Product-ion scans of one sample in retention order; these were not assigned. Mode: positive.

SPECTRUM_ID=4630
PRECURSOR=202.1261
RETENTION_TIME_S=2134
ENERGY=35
|m/z|Intensität|
|---:|---:|
|71.0993|11|
|111.1056|55|
|132.1722|17|
|156.9290|100|
|160.1187|44|
|160.8698|19|
|174.1021|70|
|175.1111|55|
|184.1881|86|
|185.0954|19|
|185.9741|14|
$$$$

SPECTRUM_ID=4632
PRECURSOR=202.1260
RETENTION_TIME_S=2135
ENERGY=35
|m/z|Intensität|
|---:|---:|
|85.1145|5|
|111.0949|14|
|156.0525|5|
|159.1626|10|
|159.9456|34|
|169.0618|6|
|173.9895|100|
|174.9914|9|
|176.1931|8|
|176.9921|10|
|180.9401|39|
|182.2292|19|
|183.0535|3|
$$$$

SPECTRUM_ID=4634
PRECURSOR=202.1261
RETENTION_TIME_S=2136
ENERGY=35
|m/z|Intensität|
|---:|---:|
|121.1402|100|
|122.1606|9|
|157.1329|3|
|174.2233|7|
$$$$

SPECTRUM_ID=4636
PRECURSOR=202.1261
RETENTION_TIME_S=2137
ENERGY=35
|m/z|Intensität|
|---:|---:|
|87.0687|11|
|98.1239|3|
|107.1176|3|
|120.1629|15|
|123.0652|4|
|134.0850|100|
|134.8524|10|
|136.0940|78|
|139.8287|2|
|146.1505|2|
|156.8577|15|
|159.9663|2|
|174.1214|38|
|176.0564|6|
$$$$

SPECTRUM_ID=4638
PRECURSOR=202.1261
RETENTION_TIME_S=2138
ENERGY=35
|m/z|Intensität|
|---:|---:|
|90.0582|8|
|129.0727|67|
|135.0399|39|
|147.0503|8|
|153.9550|7|
|157.1207|74|
|158.1475|16|
|161.1766|59|
|161.9938|24|
|169.0199|7|
|183.0742|100|
|184.1081|57|
|184.8897|18|
|189.9087|37|
$$$$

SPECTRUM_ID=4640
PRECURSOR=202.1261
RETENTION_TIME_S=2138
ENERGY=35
|m/z|Intensität|
|---:|---:|
|120.0848|4|
|126.8735|6|
|157.1714|27|
|161.1170|13|
|162.1356|2|
|174.1377|100|
|176.0460|4|
|183.0770|14|
|186.1917|3|
|187.1529|4|
|193.7771|4|
$$$$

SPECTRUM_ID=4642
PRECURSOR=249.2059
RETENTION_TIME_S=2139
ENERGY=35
|m/z|Intensität|
|---:|---:|
|101.1030|6|
|115.0648|31|
|173.0084|100|
|174.2152|6|
|175.1458|7|
|217.1271|3|
|231.1359|3|
$$$$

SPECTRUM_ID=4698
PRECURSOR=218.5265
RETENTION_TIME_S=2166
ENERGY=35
|m/z|Intensität|
|---:|---:|
|159.1356|29|
|173.1067|50|
|174.0840|18|
|175.1153|38|
|176.0682|28|
|177.0229|51|
|177.8843|19|
|188.1776|16|
|189.1222|68|
|191.1786|50|
|199.2465|100|
|200.1484|35|
|201.1010|37|
|203.1358|76|
$$$$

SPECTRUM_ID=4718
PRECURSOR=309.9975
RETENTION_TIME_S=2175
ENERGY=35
|m/z|Intensität|
|---:|---:|
|177.0985|8|
|202.1216|14|
|204.0211|18|
|209.1073|9|
|244.0538|34|
|245.0245|21|
|246.0264|73|
|247.0449|20|
|267.1661|12|
|267.9890|67|
|280.1934|6|
|281.0480|13|
|282.0111|100|
|283.0701|16|
$$$$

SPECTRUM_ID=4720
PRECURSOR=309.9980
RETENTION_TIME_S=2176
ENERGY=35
|m/z|Intensität|
|---:|---:|
|202.0045|12|
|204.0037|21|
|208.0651|7|
|209.0867|8|
|244.0070|33|
|245.0681|22|
|246.0652|74|
|247.1445|18|
|267.1258|9|
|267.9358|61|
|268.9296|6|
|280.9742|12|
|281.9857|100|
|283.0081|11|
$$$$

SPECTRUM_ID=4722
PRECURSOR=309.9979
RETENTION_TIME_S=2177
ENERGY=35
|m/z|Intensität|
|---:|---:|
|177.1437|6|
|201.9948|14|
|204.0758|22|
|208.1223|6|
|209.1795|11|
|244.0547|39|
|245.0483|22|
|246.0933|69|
|247.2019|15|
|267.0538|11|
|267.9253|65|
|280.9705|11|
|281.9658|100|
|283.0759|12|
$$$$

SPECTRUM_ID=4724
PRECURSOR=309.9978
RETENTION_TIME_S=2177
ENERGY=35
|m/z|Intensität|
|---:|---:|
|177.0823|7|
|202.0947|17|
|204.0070|20|
|208.1714|7|
|209.0978|10|
|244.0462|47|
|245.1096|22|
|246.0802|66|
|247.1876|18|
|267.9076|63|
|279.9091|11|
|280.9866|14|
|281.9635|100|
|283.0947|11|
$$$$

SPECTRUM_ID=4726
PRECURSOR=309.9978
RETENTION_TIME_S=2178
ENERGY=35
|m/z|Intensität|
|---:|---:|
|177.0052|7|
|202.0269|13|
|204.0818|24|
|208.2079|6|
|209.2298|7|
|244.0216|34|
|245.1153|18|
|246.0331|66|
|247.0986|17|
|267.1178|11|
|267.9590|64|
|281.0661|13|
|282.0135|100|
|283.0083|12|
$$$$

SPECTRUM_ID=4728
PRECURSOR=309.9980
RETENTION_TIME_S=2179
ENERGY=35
|m/z|Intensität|
|---:|---:|
|202.0842|16|
|203.9758|19|
|208.0920|7|
|209.1569|8|
|211.2150|5|
|244.0455|42|
|245.0676|20|
|246.0197|66|
|247.0227|20|
|267.8999|71|
|280.0730|9|
|281.0706|14|
|282.0407|100|
|283.0586|12|
$$$$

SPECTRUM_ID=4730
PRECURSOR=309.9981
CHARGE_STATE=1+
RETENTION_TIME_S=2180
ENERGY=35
|m/z|Intensität|
|---:|---:|
|201.9867|13|
|204.0116|21|
|209.1832|9|
|210.0506|6|
|244.0445|37|
|245.0442|21|
|246.0653|62|
|247.1557|14|
|267.1667|9|
|267.9844|59|
|269.0189|6|
|280.9874|12|
|281.9856|100|
|283.0166|12|
$$$$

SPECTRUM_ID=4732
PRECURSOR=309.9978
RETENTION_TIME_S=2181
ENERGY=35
|m/z|Intensität|
|---:|---:|
|202.1105|16|
|204.1047|17|
|208.1193|6|
|209.1507|8|
|244.0179|40|
|245.0487|17|
|246.0345|62|
|247.1390|14|
|267.9764|56|
|269.0335|6|
|279.9717|7|
|281.0317|11|
|282.0206|100|
|283.1035|10|
$$$$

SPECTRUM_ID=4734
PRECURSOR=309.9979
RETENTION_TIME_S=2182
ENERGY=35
|m/z|Intensität|
|---:|---:|
|175.0887|7|
|177.1455|6|
|202.0248|13|
|204.0540|22|
|209.0557|11|
|244.0802|39|
|245.1694|23|
|246.0598|65|
|247.1595|12|
|267.8518|67|
|279.9506|6|
|281.0409|13|
|282.0040|100|
|283.0449|12|
$$$$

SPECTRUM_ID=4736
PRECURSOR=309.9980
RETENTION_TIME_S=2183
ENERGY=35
|m/z|Intensität|
|---:|---:|
|177.0455|7|
|202.0079|15|
|204.0021|23|
|208.1366|8|
|209.1058|8|
|244.1025|39|
|245.1062|22|
|246.0382|79|
|247.1333|16|
|267.1203|10|
|267.9036|61|
|281.2110|23|
|282.0159|100|
|283.1287|14|
$$$$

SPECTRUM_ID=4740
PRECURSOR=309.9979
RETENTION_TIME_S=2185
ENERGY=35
|m/z|Intensität|
|---:|---:|
|201.9995|17|
|203.9715|23|
|208.1174|7|
|209.2012|12|
|244.0335|38|
|245.0268|21|
|246.0280|66|
|247.0182|16|
|267.2532|12|
|268.0563|57|
|279.9944|11|
|281.0654|15|
|282.0164|100|
|283.1240|13|
$$$$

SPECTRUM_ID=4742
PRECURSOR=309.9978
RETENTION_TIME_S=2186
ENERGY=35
|m/z|Intensität|
|---:|---:|
|177.0281|7|
|201.9534|14|
|204.0440|23|
|209.1765|9|
|243.9807|42|
|245.0262|25|
|246.0194|64|
|247.1452|15|
|267.0307|7|
|267.9369|68|
|279.9803|7|
|281.0542|15|
|282.0118|100|
|283.0018|11|
$$$$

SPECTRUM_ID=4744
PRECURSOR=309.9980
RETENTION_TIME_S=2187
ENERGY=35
|m/z|Intensität|
|---:|---:|
|201.9866|19|
|204.0170|18|
|208.1769|8|
|209.1155|10|
|244.0303|43|
|245.0297|19|
|246.0695|64|
|247.2024|13|
|267.0586|10|
|267.9298|60|
|279.9728|11|
|280.9769|11|
|281.9593|100|
|283.0793|11|
$$$$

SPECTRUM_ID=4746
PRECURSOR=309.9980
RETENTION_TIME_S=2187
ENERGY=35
|m/z|Intensität|
|---:|---:|
|175.0466|8|
|202.1086|14|
|204.0371|22|
|209.1137|11|
|244.0628|42|
|245.0750|22|
|246.0806|72|
|247.1783|18|
|267.0981|9|
|267.9273|68|
|280.0228|9|
|281.1863|24|
|281.9933|100|
|283.1105|11|
$$$$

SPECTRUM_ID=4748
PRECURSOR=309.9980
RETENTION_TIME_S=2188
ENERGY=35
|m/z|Intensität|
|---:|---:|
|177.0721|7|
|201.9666|14|
|203.9856|21|
|209.1136|7|
|244.0595|39|
|245.0145|22|
|246.0103|67|
|247.0428|16|
|267.2620|13|
|267.9588|61|
|280.0750|6|
|281.0352|15|
|281.9675|100|
|283.0133|11|
$$$$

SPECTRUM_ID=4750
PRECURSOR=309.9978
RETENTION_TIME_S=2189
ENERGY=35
|m/z|Intensität|
|---:|---:|
|202.0089|16|
|204.0072|17|
|208.0436|6|
|209.1916|8|
|244.0311|32|
|245.0660|23|
|246.0425|58|
|247.0539|17|
|267.0861|11|
|267.9537|61|
|279.9722|7|
|281.0519|14|
|282.0179|100|
|283.0270|11|
$$$$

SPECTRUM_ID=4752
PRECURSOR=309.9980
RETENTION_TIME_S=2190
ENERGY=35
|m/z|Intensität|
|---:|---:|
|177.0076|6|
|201.9756|14|
|203.9816|23|
|209.1420|10|
|244.0223|36|
|244.9857|17|
|246.0121|57|
|247.0575|18|
|267.0481|12|
|268.0204|58|
|280.0046|6|
|281.0708|15|
|282.0160|100|
|283.0176|9|
$$$$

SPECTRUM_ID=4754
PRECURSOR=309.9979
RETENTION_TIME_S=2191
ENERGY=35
|m/z|Intensität|
|---:|---:|
|177.0572|6|
|202.0161|15|
|203.9975|19|
|208.1527|7|
|209.1167|10|
|244.0014|40|
|245.0593|21|
|246.0356|67|
|247.0771|16|
|267.0556|10|
|267.9550|63|
|281.1525|16|
|281.9998|100|
|283.0795|10|
$$$$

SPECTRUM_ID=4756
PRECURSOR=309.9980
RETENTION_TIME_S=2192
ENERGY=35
|m/z|Intensität|
|---:|---:|
|176.8808|8|
|202.1217|16|
|203.9748|27|
|209.1446|11|
|244.0438|49|
|245.0734|29|
|246.0385|69|
|247.0201|19|
|267.0990|10|
|267.9676|64|
|280.0333|11|
|281.3260|22|
|282.0484|100|
|283.0990|12|
$$$$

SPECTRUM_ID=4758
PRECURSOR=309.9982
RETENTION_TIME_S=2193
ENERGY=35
|m/z|Intensität|
|---:|---:|
|177.1383|8|
|202.1121|14|
|204.0839|25|
|209.1501|9|
|244.0351|39|
|245.0635|24|
|246.0374|77|
|247.0060|16|
|267.1035|11|
|267.9231|60|
|279.9423|9|
|281.0551|22|
|281.9778|100|
|283.0269|13|
$$$$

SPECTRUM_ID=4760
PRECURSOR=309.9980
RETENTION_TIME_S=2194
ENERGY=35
|m/z|Intensität|
|---:|---:|
|175.0373|6|
|202.0683|11|
|204.0995|18|
|209.1295|8|
|244.0382|31|
|245.0552|17|
|246.0569|60|
|247.1377|17|
|267.0293|10|
|267.9609|59|
|269.0195|6|
|281.1658|18|
|282.0176|100|
|283.0142|12|
$$$$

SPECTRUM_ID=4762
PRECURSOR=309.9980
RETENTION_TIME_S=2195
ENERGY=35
|m/z|Intensität|
|---:|---:|
|177.0320|6|
|202.0601|12|
|204.0802|22|
|209.2147|7|
|244.0410|39|
|245.0295|21|
|246.0392|64|
|247.0520|17|
|266.9724|8|
|267.8959|57|
|279.9402|8|
|280.9725|13|
|281.9638|100|
|282.9740|13|
$$$$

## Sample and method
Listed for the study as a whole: Arabidopsis thaliana, blank sample
Acquired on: LTQ-FT (Thermo Fisher Scientific)
This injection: ecotype: Col-0; organism: Arabidopsis thaliana; genotype: wild-type; tissue: leaf
Title: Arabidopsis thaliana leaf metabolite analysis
